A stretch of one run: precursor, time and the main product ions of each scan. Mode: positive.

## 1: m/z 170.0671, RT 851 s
strong (>30%): 68.984 86.993
medium (5-30%): 110.009 66.020 97.002 84.961 98.968 85.937 68.944 67.940 142.069

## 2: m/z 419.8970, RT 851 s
strong (>30%): 214.916 140.916 84.962
medium (5-30%): 378.857 170.924 156.888 230.889 230.899 186.910 170.930

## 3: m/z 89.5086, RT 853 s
strong (>30%): 81.938 55.936
medium (5-30%): 72.938 71.931

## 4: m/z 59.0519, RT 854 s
strong (>30%): 43.021
medium (5-30%): 42.012 59.049 44.027 41.041

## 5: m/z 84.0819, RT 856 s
strong (>30%): 42.038 57.937
medium (5-30%): 43.059 41.042 41.031

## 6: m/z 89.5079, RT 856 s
strong (>30%): 81.939 55.936
medium (5-30%): 72.940 43.021 68.996
weak (<5%): 82.997 82.939 71.930

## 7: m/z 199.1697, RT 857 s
strong (>30%): 95.975 139.963 54.950 84.961
medium (5-30%): 143.858 53.944 144.870 55.936 70.941 69.071 98.971 72.938

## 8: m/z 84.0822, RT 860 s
strong (>30%): 42.037 41.042
medium (5-30%): 57.936 43.057
weak (<5%): 68.050

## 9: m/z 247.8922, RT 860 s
strong (>30%): 127.887 84.961 201.887 100.931 188.989 128.897 157.896
medium (5-30%): 206.918 111.894 142.943 72.938 105.935 113.970 144.870 112.898 56.967 146.972 219.904

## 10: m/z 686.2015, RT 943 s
strong (>30%): 430.078 343.010 429.100 207.025
medium (5-30%): 221.083 342.015 73.049

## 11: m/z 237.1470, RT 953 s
strong (>30%): 163.039 149.022 84.961 136.921
medium (5-30%): 56.969 133.030 77.040 105.070 119.087 160.906 149.129 219.008 121.100 165.899 127.890 195.911

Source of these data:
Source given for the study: unidentified soil organisms
MS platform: TripleTOF 5600
Study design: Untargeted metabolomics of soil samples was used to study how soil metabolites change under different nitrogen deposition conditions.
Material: soil
Method: positive mode, TripleTOF 5600
Title: Nitrogen deposition soil samples
MassIVE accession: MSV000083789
